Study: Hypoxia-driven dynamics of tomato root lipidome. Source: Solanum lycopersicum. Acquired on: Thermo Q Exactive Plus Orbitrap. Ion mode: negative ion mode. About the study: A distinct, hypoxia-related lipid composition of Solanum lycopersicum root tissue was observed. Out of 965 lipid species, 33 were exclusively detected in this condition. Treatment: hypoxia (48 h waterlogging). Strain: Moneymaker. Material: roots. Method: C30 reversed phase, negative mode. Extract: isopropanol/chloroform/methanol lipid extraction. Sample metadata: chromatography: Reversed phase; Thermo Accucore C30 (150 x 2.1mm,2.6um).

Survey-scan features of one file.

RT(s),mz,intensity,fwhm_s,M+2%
1264,817.6207,6.1e4,9,-
1265,112.9801,1.7e5,10,-
1266,112.9459,1.8e5,3,-
1267,113.9249,2.9e5,6,-
1267,113.0224,2.0e5,5,-
1267,112.9803,1.8e5,7,-
1269,778.6181,1.1e5,9,16
1270,112.9802,2.0e5,8,-
1270,112.9451,1.8e5,5,-
1270,138.0184,1.4e5,27,-
1270,114.9885,1.3e5,133,-
1270,218.8774,1.1e5,15,-
1270,710.6309,9.5e4,9,-
1270,190.8876,8.8e4,16,-
1270,685.5030,6.8e4,8,-
1270,257.9085,6.7e4,17,-
1271,213.9101,1.4e5,19,-
1271,158.9898,1.0e5,11,-
1271,136.8904,6.8e4,14,-
1271,113.0234,1.9e5,5,-
1271,216.8791,1.8e5,14,-
1271,112.9458,1.8e5,2,-
1271,219.8782,1.7e5,15,-
1271,258.9008,1.7e5,13,-
1271,160.8916,6.9e4,18,-
1271,336.8557,5.6e4,12,-
1272,222.8777,2.8e5,15,-
1272,118.9228,2.2e5,15,-
1272,220.8770,1.8e5,15,-
1272,134.8934,1.8e5,17,-
1272,197.9625,1.3e5,19,-
1272,224.8798,1.2e5,14,-
1272,294.9503,1.0e5,19,-
1272,290.8658,7.0e4,21,-
1272,200.8582,6.2e4,14,-
1272,187.8880,5.8e4,16,-
1272,184.8890,5.6e4,16,-
1273,221.8784,1.2e5,13,-
1274,248.9603,3.1e5,22,-
1274,113.9248,2.7e5,4,-
1274,113.0226,1.9e5,3,-
1274,271.0161,1.5e5,19,-
1274,159.8929,6.5e4,17,-
1274,156.8938,6.0e4,16,-
1276,112.9805,1.8e5,9,-
1277,112.9449,1.7e5,6,-
1277,889.6737,1.0e5,10,-
1278,113.0225,1.9e5,4,-
1278,112.9803,1.7e5,13,-
1280,146.9223,1.2e5,5,-
1281,843.6358,3.7e5,9,20
1281,149.9357,3.3e5,14,-
1281,888.6704,1.8e5,10,-
1284,116.9196,3.1e5,3,-
1284,112.9447,1.4e5,4,-
1285,814.6243,3.3e5,10,4
1285,113.0229,2.1e5,8,-
1285,976.7378,8.2e4,12,-
1287,740.6415,1.4e5,11,12
1287,808.6290,1.2e5,7,16
1287,698.6307,8.5e4,8,15
1287,854.6190,7.0e4,8,-
1289,112.9445,1.7e5,4,-
1290,336.8557,5.8e4,23,-
1291,112.9459,1.8e5,11,-
1292,134.8934,2.8e5,7,-
1292,188.8872,6.2e4,47,-
1293,149.9357,3.5e5,37,-
1293,113.0230,2.4e5,10,-
1293,112.9808,1.8e5,2,-
1293,258.9008,1.7e5,22,-
1293,916.7100,1.7e5,15,-
1293,146.9206,1.1e5,23,-
1293,146.9265,7.4e4,24,-
1293,157.0496,7.1e4,532,-
1293,137.0344,6.0e4,58,-
1293,100.9446,5.8e4,6,-
1293,136.8904,9.4e4,19,-
1295,134.8937,2.9e5,2,-
1295,200.8582,6.1e4,23,-
1296,118.9352,6.4e4,24,-
1296,664.6242,6.1e4,9,-
1296,113.9249,3.1e5,12,-
1296,142.9278,2.7e5,24,-
1296,112.9803,1.9e5,26,-
1296,100.9245,1.8e5,19,-
1296,160.9173,1.6e5,22,-
1296,130.9277,1.2e5,25,-
1296,190.8876,8.9e4,16,-
1296,101.9227,5.5e4,17,-
1297,118.9228,2.8e5,8,-
1297,133.9223,2.7e5,25,-
1297,114.9327,2.0e5,24,-
1297,101.9323,2.0e5,24,-
1297,117.9177,1.9e5,12,-
1297,261.9142,9.6e4,26,-
1297,727.6212,9.5e4,9,-
1297,134.9206,7.6e4,25,-
1297,160.8916,7.3e4,14,-
1297,184.8890,6.3e4,14,-
1297,112.9446,1.7e5,5,-
1297,131.9144,1.5e5,25,-
1297,236.9299,5.4e4,15,-
1298,190.9204,6.6e4,26,-
1301,112.9809,1.7e5,11,-
1301,728.6429,5.7e4,9,-
1302,869.6514,8.3e4,12,22
1302,898.6542,7.2e4,9,-
1305,881.6515,3.0e5,8,-
1305,112.9799,2.0e5,6,-
1306,113.9249,2.5e5,4,-
1306,197.9625,1.2e5,39,-
1307,294.9503,8.4e4,12,-
1307,147.9201,7.7e4,182,-
1308,271.0161,1.6e5,50,-
1308,113.0241,1.1e5,3,-
1308,160.8916,5.8e4,6,-
1308,884.6383,5.5e4,16,-
1309,112.9803,2.1e5,11,-
1310,116.9195,4.3e5,7,-
1311,113.0229,2.2e5,4,-
1311,800.6179,3.2e5,9,15
1311,808.6290,1.2e5,7,16
1313,112.9449,1.7e5,3,-
1313,740.6417,7.3e4,10,-
1315,112.9461,1.5e5,2,-
1315,113.0237,1.4e5,1,-
1316,239.0595,7.0e4,11,-
1316,248.9603,3.9e5,26,-
1316,113.0224,1.9e5,2,-
1316,112.9804,1.7e5,5,-
1316,146.9223,1.1e5,32,-
1316,299.9191,5.6e4,32,-
1318,113.0234,2.2e5,3,-
1319,112.9450,1.9e5,2,-
1320,112.9883,2.4e5,426,-
1320,158.9899,1.1e5,22,-
1321,112.9809,2.1e5,13,-
1321,112.9462,1.9e5,6,-
1321,180.9723,1.0e5,40,-
1322,113.9249,2.1e5,6,-
1323,113.0227,2.2e5,4,-
1324,112.9802,2.0e5,15,-
1325,121.0282,1.5e5,78,-
1325,826.6330,7.3e4,10,-
1326,113.0236,2.0e5,4,-
1327,117.9350,4.2e5,24,-
1327,113.9249,2.3e5,5,-
1327,895.6673,9.2e4,9,-
1328,113.0227,2.0e5,4,-
1328,100.9245,1.4e5,11,-
1329,103.0386,1.3e5,53,-
1329,122.0234,6.4e4,264,-
1329,896.6709,5.8e4,9,-
1329,694.6359,2.2e5,9,19
1330,112.9457,1.6e5,13,-
1330,930.7262,6.5e4,10,-
1330,762.6236,5.4e4,9,-
1331,113.9249,2.8e5,7,-
1331,219.8782,2.0e5,49,-
1331,221.8784,1.2e5,21,-
1331,160.8916,7.1e4,21,-
1331,187.8880,6.1e4,32,-
1331,156.8938,5.9e4,23,-
1332,222.8778,2.8e5,50,-
1332,200.8582,7.8e4,14,-
1332,159.8929,6.9e4,23,-
1332,157.0496,6.6e4,46,-
1333,220.8770,2.0e5,50,-
1333,258.9008,1.8e5,15,-
1333,216.8791,1.8e5,49,-
1333,162.8924,1.0e5,22,-
1333,136.8904,9.3e4,9,-
1333,146.9265,6.4e4,11,-
1333,134.8934,2.4e5,15,-
1333,113.0233,1.9e5,6,-
1333,213.9102,1.6e5,17,-
1333,112.9445,1.3e5,5,-
1333,224.8799,1.2e5,34,-
1333,218.8774,1.1e5,49,-
1333,210.9159,8.1e4,20,-
1333,118.9352,6.9e4,17,-
1333,336.8557,6.7e4,10,-
1333,145.9256,5.7e4,19,-
1334,838.6314,2.0e5,8,18
1334,100.9245,1.5e5,8,-
1334,792.6339,1.4e5,5,15
1334,137.0232,8.6e4,152,-
1334,294.9503,8.1e4,18,-
1335,724.6466,2.5e5,6,15
1337,112.9805,1.2e5,8,-
1338,112.9805,1.3e5,10,-
1338,113.0223,1.0e5,2,-
1339,228.9054,1.0e5,51,-
1341,113.0221,6.3e4,3,-
1343,859.6582,3.7e5,10,-
1344,113.0230,9.1e4,4,-
1344,860.6611,9.8e4,9,-
1345,112.9444,5.7e4,1,-
1345,898.6994,5.5e4,9,26
1346,883.6672,2.7e5,11,18
1348,113.0228,9.3e4,2,-
1349,116.9194,7.2e4,2,-
1352,112.9801,1.1e5,8,-
1354,113.0239,9.2e4,3,-
1355,780.6340,9.6e4,6,17
1356,712.6467,1.9e5,8,11
1356,113.0229,1.7e5,3,-
1356,112.9800,1.5e5,6,-
1357,585.5256,1.0e5,26,-
1358,112.9875,1.6e5,30,-
1360,121.0282,1.5e5,45,-
1361,113.9249,2.7e5,7,-
1361,113.0231,2.1e5,6,-
1361,112.9443,1.1e5,7,-
1361,571.5097,7.6e4,23,-
1362,433.3688,3.9e5,27,-
1362,838.6240,1.2e5,10,-
1362,158.9898,9.6e4,27,-
1362,557.4941,6.2e4,18,-
1362,190.9204,5.7e4,22,-
1363,134.8934,2.7e5,23,-
1363,792.6340,2.2e5,9,17
1363,112.9455,1.7e5,9,-
1363,173.9253,6.6e4,26,-
1363,112.9801,1.9e5,11,-
1364,113.0242,1.0e5,3,-
1365,130.9277,1.2e5,11,-
1365,871.6671,1.1e5,7,21
1365,145.9256,7.3e4,23,-
1365,137.0344,5.4e4,25,-
1365,112.9467,8.3e4,8,-
1366,136.8904,1.0e5,23,-
1367,117.9273,4.7e5,24,4
1367,100.9245,2.0e5,16,-
1367,159.8929,8.2e4,23,-
1367,657.5832,7.1e4,6,-
1367,342.8551,6.1e4,27,-
1367,212.8491,5.5e4,22,-
1368,160.9174,1.7e5,24,-
1368,131.9144,1.5e5,13,-
1368,118.9352,6.6e4,24,-
1368,100.9447,6.0e4,13,-
1369,206.8827,5.5e4,24,-
1370,142.9278,2.9e5,24,-
1370,146.9217,1.4e5,44,-
1370,845.6514,8.4e4,11,21
1370,330.8571,5.8e4,20,-
1371,114.9327,2.1e5,24,-
1371,259.9007,5.8e4,22,-
1371,113.9249,3.1e5,5,-
1371,258.9008,2.7e5,22,-
1371,101.9323,2.0e5,23,-
1371,219.8782,2.0e5,24,-
1371,117.9177,2.0e5,24,-
1371,213.9102,1.7e5,24,-
1371,145.9301,1.5e5,26,-
1371,197.9625,1.4e5,25,-
1371,130.9277,1.3e5,9,-
1371,218.8775,1.2e5,22,-
1371,336.8557,8.4e4,18,-
1371,214.9088,6.1e4,22,-
1372,156.9800,3.5e5,26,-
1372,222.8778,3.2e5,23,-
1372,133.9224,2.8e5,18,-
1372,131.9144,1.3e5,11,-
1372,317.0059,5.9e4,24,-
1373,294.9504,1.2e5,26,-
1373,162.8924,1.0e5,24,-
1373,290.8658,7.1e4,25,-
1373,280.8983,5.8e4,16,-
1374,248.9603,4.3e5,26,-
1374,189.9204,3.8e5,26,-
1374,112.9803,2.0e5,16,-
1374,216.8792,1.7e5,23,-
1374,112.9446,1.5e5,10,-
1374,224.8799,1.3e5,23,-
1374,221.8784,1.2e5,24,-
1374,210.9159,9.5e4,24,-
1374,134.9206,7.2e4,24,-
1374,184.8890,7.0e4,23,-
1374,156.8938,6.8e4,22,-
1374,187.8880,6.5e4,23,-
1374,334.8548,6.1e4,22,-
1374,113.9249,3.2e5,2,-
1374,220.8771,2.2e5,22,-
1375,118.9255,1.1e5,8,-
1375,160.8916,6.8e4,26,-
1375,814.6338,8.8e4,8,18
1376,112.9806,1.9e5,15,-
1376,257.9085,6.6e4,24,-
1376,341.8574,5.5e4,28,-
1376,118.9228,2.8e5,13,-
1376,822.6447,1.4e5,8,16
1376,200.8582,1.1e5,22,-
1376,188.8872,7.5e4,22,-
1376,287.8662,5.8e4,25,-
1377,754.6571,1.9e5,7,13
1377,190.8876,1.1e5,22,-
1377,130.9277,9.9e4,5,-
1377,868.6347,6.9e4,8,22
1378,113.0231,2.0e5,9,-
1378,271.0161,2.0e5,26,-
1378,928.7018,1.4e5,9,23
1378,180.9723,8.3e4,28,-
1379,434.3722,1.2e5,28,-
1379,112.9803,1.9e5,8,-
1379,763.6036,5.8e4,5,-
1381,599.5411,3.2e5,9,13
1383,663.5726,5.4e4,8,-
1384,873.6738,1.4e5,8,8
1388,146.9223,1.5e5,21,-
1388,847.6583,1.2e5,9,-
1388,158.9772,6.3e4,8,-
1389,121.0282,9.4e4,2,-
1389,840.6487,8.1e4,12,20
1390,983.7323,5.8e4,9,-
1392,112.9800,1.2e5,7,-
1394,113.0220,6.0e4,4,-
1396,113.9249,1.7e5,6,-
1396,726.6624,9.8e4,6,13
1396,131.9143,7.4e4,5,-
1397,852.6483,1.3e5,10,20
1398,133.9224,1.6e5,5,-
1398,112.9462,1.5e5,5,-
1398,128.9583,7.3e4,77,-
1399,136.8904,8.9e4,26,-
1400,113.0216,6.1e4,6,-
1401,599.5413,2.6e5,15,-
1401,134.8934,2.3e5,14,-
1401,112.9450,1.9e5,4,-
1401,188.8870,5.6e4,6,-
1402,190.8876,8.4e4,21,-
1402,336.8557,7.2e4,14,-
1402,134.9206,5.6e4,17,-
1403,187.8881,6.7e4,12,-
1403,738.6624,6.5e4,8,-
1403,248.9603,3.6e5,6,-
1403,156.9800,3.2e5,29,-
1403,663.5727,2.7e5,10,12
1403,113.9249,2.6e5,8,-
1403,258.9008,2.4e5,11,-
1403,142.9278,2.2e5,28,-
1403,219.8782,2.1e5,14,-
1403,160.9728,1.8e5,28,-
1403,271.0161,1.8e5,10,-
1403,197.9625,1.7e5,10,-
1403,117.9177,1.7e5,27,-
1403,114.9327,1.6e5,28,-
1403,160.9174,1.5e5,28,-
1403,131.9144,1.4e5,20,-
1403,213.9102,1.3e5,13,-
1403,224.8799,1.3e5,12,-
1403,221.8784,1.3e5,14,-
1403,294.9504,1.2e5,9,-
1403,162.8924,1.0e5,14,-
1403,200.8583,9.5e4,12,-
1403,210.9159,7.8e4,12,-
1403,290.8658,7.7e4,13,-
1403,184.8891,6.2e4,13,-
1403,342.8551,5.9e4,11,-
1403,280.8985,5.5e4,7,-
1404,117.9350,4.6e5,28,-
1404,117.9273,4.1e5,28,7
1404,222.8778,3.2e5,15,-
1404,220.8771,2.2e5,14,-
1404,216.8792,2.0e5,14,-
1404,916.7020,1.6e5,7,-
1404,218.8775,1.3e5,15,-
1404,130.9278,1.1e5,28,-
1404,180.9723,9.5e4,12,-
1404,156.8938,7.5e4,13,-
1404,334.8549,7.2e4,11,-
1404,188.8872,6.5e4,20,-
1404,257.9085,6.1e4,12,-
1404,284.8672,5.6e4,12,-
1405,113.0228,2.3e5,8,-
1405,160.8916,7.0e4,15,-
1405,112.9809,1.9e5,16,-
1406,189.9204,3.2e5,29,-
1406,112.9801,2.1e5,17,-
1406,103.0386,1.2e5,55,-
1410,231.9314,2.2e5,31,-
1410,112.9808,1.6e5,3,-
1411,212.8491,7.9e4,20,-
1411,134.8934,2.7e5,14,-
1411,113.0234,2.1e5,8,-
1411,209.8493,5.9e4,19,-
1412,112.9458,1.7e5,3,-
1412,113.0218,8.0e4,2,-
1413,112.9801,1.8e5,10,-
1414,113.9249,1.9e5,9,-
1414,146.9222,1.3e5,17,-
1414,100.9245,1.3e5,20,-
1414,145.9301,1.2e5,29,-
1414,112.9443,1.2e5,7,-
1416,160.9782,7.7e4,27,-
1417,871.6673,4.6e5,8,21
1417,433.3688,3.6e5,29,-
1419,726.6625,6.5e4,7,-
